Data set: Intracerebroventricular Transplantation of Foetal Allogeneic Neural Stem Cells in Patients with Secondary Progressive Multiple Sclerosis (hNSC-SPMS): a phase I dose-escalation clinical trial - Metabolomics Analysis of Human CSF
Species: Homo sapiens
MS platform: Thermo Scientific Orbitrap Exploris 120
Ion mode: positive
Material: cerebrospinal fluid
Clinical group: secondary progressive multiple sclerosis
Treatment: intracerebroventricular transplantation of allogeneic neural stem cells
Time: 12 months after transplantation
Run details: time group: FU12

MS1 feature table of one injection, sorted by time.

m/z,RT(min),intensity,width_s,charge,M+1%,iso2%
106.0375,0.61,5.9e4,2,-,-,-
71.5307,0.61,5.3e5,2,-,-,-
101.0254,0.61,4.0e5,2,-,-,-
118.0351,0.61,3.9e5,2,-,-,-
93.0390,0.61,3.8e5,2,-,-,-
280.0631,0.61,3.5e5,2,-,-,-
423.9550,0.61,3.0e5,2,-,-,-
92.5404,0.61,2.9e5,1,-,-,-
92.5412,0.61,2.7e5,2,-,-,-
286.0259,0.61,2.6e5,2,-,-,-
219.9844,0.61,2.3e5,2,-,-,-
165.0509,0.61,2.2e5,2,-,-,-
108.0734,0.61,2.2e5,2,-,-,-
109.5607,0.61,2.1e5,2,-,-,-
142.0350,0.61,2.0e5,2,-,-,-
239.0164,0.61,1.3e5,2,-,-,-
76.0395,0.61,1.2e5,2,-,-,-
227.9445,0.61,1.2e5,2,-,-,-
192.0618,0.61,7.5e4,2,-,-,-
286.9585,0.62,3.4e5,2,-,-,-
133.0972,0.62,3.4e5,1,-,-,-
84.0445,0.62,3.2e5,2,-,-,-
128.5197,0.62,2.7e5,2,-,-,-
325.0888,0.62,2.5e5,1,-,-,-
424.9559,0.62,2.5e5,2,-,-,-
130.0864,0.62,2.5e5,2,-,-,-
140.5261,0.62,2.4e5,2,-,-,-
87.0806,0.62,2.4e5,2,-,-,-
170.0465,0.62,1.9e5,2,-,-,-
101.0963,0.62,1.8e5,2,-,-,-
382.9284,0.62,1.3e5,2,-,-,-
401.9400,0.62,1.1e5,2,-,-,-
311.9719,0.62,1.6e5,2,-,-,-
304.9691,0.62,1.5e5,2,-,-,-
355.9802,0.62,1.2e5,2,-,-,-
291.9765,0.62,5.7e5,1,1,27,25
404.9228,0.62,5.6e5,1,-,-,-
472.9104,0.62,4.8e5,1,-,-,-
540.8982,0.62,3.6e5,1,-,-,-
608.8858,0.62,2.8e5,1,1,49,-
405.9236,0.62,2.7e5,1,-,-,-
305.0571,0.62,9.9e4,1,-,-,-
160.1808,0.62,9.2e4,2,-,-,-
140.0683,0.63,7.0e5,2,-,-,-
250.9499,0.63,4.6e5,1,-,-,-
156.0768,0.63,4.2e5,3,-,-,-
177.9961,0.63,3.4e5,2,-,-,-
749.3578,0.63,3.0e5,2,-,-,-
795.8512,0.63,2.8e5,1,1,62,-
358.9300,0.63,2.3e5,1,-,-,-
426.9174,0.63,2.3e5,1,-,-,-
863.8384,0.63,2.2e5,1,1,55,-
728.8605,0.63,1.9e5,1,-,-,-
156.0421,0.63,1.4e5,2,-,-,-
203.2230,0.63,1.3e5,3,-,-,-
562.8927,0.63,1.1e5,1,-,-,-
205.9578,0.63,5.1e5,2,1,18,-
918.8257,0.63,4.5e5,2,2,59,-
646.8756,0.63,2.6e5,1,2,47,-
660.8725,0.63,2.6e5,2,-,-,-
681.3701,0.63,2.5e5,1,-,-,-
953.3206,0.63,1.7e5,1,-,-,-
738.3608,0.63,1.6e5,1,-,-,-
840.3426,0.63,1.6e5,2,-,-,-
290.9425,0.63,1.5e5,1,-,-,-
806.3482,0.63,1.5e5,2,-,-,-
304.8944,0.63,1.3e5,1,-,-,-
874.3359,0.63,1.3e5,1,2,119,-
942.8218,0.63,1.1e5,1,-,-,-
154.9801,0.63,1.0e5,1,-,-,-
538.8773,0.63,7.8e4,1,-,-,-
174.0291,0.63,7.2e4,1,-,-,-
782.8503,0.64,5.5e5,2,2,65,-
850.8377,0.64,4.9e5,2,2,57,-
714.8630,0.64,4.8e5,2,2,69,-
885.3328,0.64,2.6e5,2,1,40,-
589.8855,0.64,2.4e5,1,-,-,-
177.0611,0.64,1.8e5,2,-,-,-
722.8511,0.64,1.7e5,1,-,-,-
337.0750,0.64,1.7e5,4,-,-,-
764.8321,0.64,1.4e5,2,-,-,-
716.3645,0.64,1.1e5,2,-,-,-
185.1148,0.64,8.0e4,1,-,-,-
726.3617,0.64,7.9e5,1,2,115,-
862.3363,0.64,6.4e5,1,2,114,-
828.3430,0.64,6.0e5,1,2,95,-
692.3678,0.64,5.7e5,1,2,81,-
288.9225,0.64,5.1e5,2,-,-,-
658.3742,0.64,4.3e5,1,1,24,-
835.8287,0.64,4.2e5,1,-,-,-
220.9345,0.64,3.3e5,2,-,-,-
624.3799,0.64,3.0e5,1,2,62,-
635.1472,0.64,2.9e5,4,-,-,-
424.8965,0.64,2.9e5,2,-,-,-
665.8606,0.64,2.8e5,1,-,-,-
707.1694,0.64,2.8e5,4,-,-,-
937.8098,0.64,2.7e5,1,-,-,-
964.3174,0.64,2.7e5,1,-,-,-
560.8711,0.64,2.6e5,1,-,-,-
631.8673,0.64,2.6e5,1,-,-,-
298.1874,0.64,2.4e5,2,-,-,-
441.1886,0.64,2.4e5,4,-,-,-
696.8454,0.64,2.3e5,1,-,-,-
356.9095,0.64,2.0e5,2,-,-,-
832.8196,0.64,1.9e5,1,-,-,-
756.8436,0.64,1.9e5,1,-,-,-
209.0784,0.64,1.8e5,2,-,-,-
772.3550,0.64,1.7e5,2,-,-,-
709.1672,0.64,1.4e5,3,-,-,-
259.0641,0.64,1.4e5,2,-,-,-
892.8183,0.64,1.4e5,1,-,-,-
122.0578,0.64,1.3e5,3,-,-,-
288.9182,0.64,1.3e5,2,-,-,-
256.9619,0.64,8.7e4,1,-,-,-
794.3491,0.65,7.4e5,1,2,110,-
161.1284,0.65,7.2e5,3,-,-,-
963.8165,0.65,6.8e5,1,-,-,-
601.3844,0.65,6.7e5,1,-,-,-
650.8506,0.65,6.6e5,1,-,-,-
801.8352,0.65,5.8e5,1,-,-,-
873.8348,0.65,5.8e5,1,1,27,-
941.3217,0.65,5.6e5,1,2,65,-
907.3281,0.65,5.4e5,1,-,-,-
896.3302,0.65,5.3e5,1,2,73,-
767.8414,0.65,5.1e5,1,-,-,-
733.8478,0.65,4.9e5,1,-,-,-
786.8254,0.65,4.9e5,1,-,-,-
365.1935,0.65,4.0e5,4,1,23,-
327.0516,0.65,3.8e5,1,-,-,-
869.8231,0.65,3.3e5,1,-,-,-
169.0947,0.65,3.2e5,2,-,-,-
903.8167,0.65,3.1e5,1,-,-,-
492.8834,0.65,2.6e5,1,-,-,-
745.3464,0.65,2.6e5,1,2,64,-
628.8583,0.65,2.4e5,1,-,-,-
915.8146,0.65,1.9e5,1,-,-,-
531.0138,0.65,1.8e5,1,-,-,-
900.8077,0.65,1.7e5,1,-,-,-
734.3494,0.65,1.6e5,1,-,-,-
291.1930,0.65,1.6e5,4,-,-,-
193.1311,0.65,1.5e5,2,-,-,-
395.0391,0.65,1.4e5,2,-,-,-
152.9471,0.65,1.2e5,2,-,-,-
467.1020,0.65,1.2e5,3,-,-,-
263.0562,0.65,9.4e4,2,-,-,-
270.9777,0.65,7.1e5,2,-,-,-
191.0767,0.65,5.2e5,2,-,-,-
174.9380,0.65,4.5e5,2,-,-,-
293.2087,0.65,4.3e5,4,-,-,-
106.9508,0.65,3.6e5,1,-,-,-
411.0938,0.65,3.3e5,4,-,-,-
244.9237,0.65,3.2e5,1,-,-,-
146.1652,0.65,2.2e5,3,-,-,-
321.2400,0.65,2.2e5,4,-,-,-
383.2041,0.65,2.1e5,3,-,-,-
178.0587,0.65,1.8e5,3,-,-,-
223.0941,0.65,1.0e5,2,-,-,-
205.1547,0.66,6.2e5,2,-,-,-
634.1511,0.66,4.4e5,4,-,-,-
381.2976,0.66,3.0e5,4,-,-,-
183.1104,0.66,2.4e5,2,-,-,-
708.1702,0.66,1.8e5,4,-,-,-
200.0407,0.66,1.8e5,2,-,-,-
166.0475,0.66,1.4e5,3,-,-,-
234.8938,0.66,7.7e5,1,-,-,-
598.7548,0.66,7.3e5,1,-,-,-
262.9156,0.66,6.4e5,1,-,-,-
287.0704,0.66,2.6e5,2,-,-,-
279.1292,0.66,2.4e5,1,-,-,-
575.1057,0.66,1.4e5,3,-,-,-
636.1484,0.66,1.3e5,3,-,-,-
501.0866,0.66,1.1e5,2,-,-,-
649.1246,0.66,1.0e5,2,-,-,-
692.6177,0.66,7.3e5,1,-,-,-
694.6150,0.66,6.7e5,1,-,-,-
574.7035,0.66,6.6e5,1,-,-,-
396.7896,0.66,5.0e5,1,-,-,-
150.9323,0.66,4.9e5,2,-,-,-
754.5705,0.66,4.4e5,1,-,-,-
179.0903,0.66,1.5e5,2,-,-,-
890.5425,0.66,1.2e5,2,-,-,-
512.7072,0.67,7.2e5,1,-,-,-
570.6658,0.67,7.1e5,1,-,-,-
564.6746,0.67,7.1e5,1,-,-,-
224.8648,0.67,6.2e5,1,-,-,-
454.7485,0.67,6.1e5,1,-,-,-
328.8022,0.67,5.6e5,1,-,-,-
282.8236,0.67,4.7e5,1,-,-,-
280.8264,0.67,4.4e5,1,-,-,-
408.7697,0.67,4.2e5,1,-,-,-
466.7284,0.67,4.1e5,1,-,-,-
464.7312,0.67,2.3e5,1,-,-,-
98.9190,0.67,7.2e5,2,-,-,-
790.4745,0.67,7.2e5,1,-,-,-
732.5160,0.67,6.9e5,1,-,-,-
554.6459,0.67,6.9e5,1,-,-,-
456.6996,0.67,6.7e5,1,-,-,-
340.7822,0.67,6.5e5,1,-,-,-
400.7379,0.67,6.5e5,1,-,-,-
562.6338,0.67,5.9e5,1,-,-,-
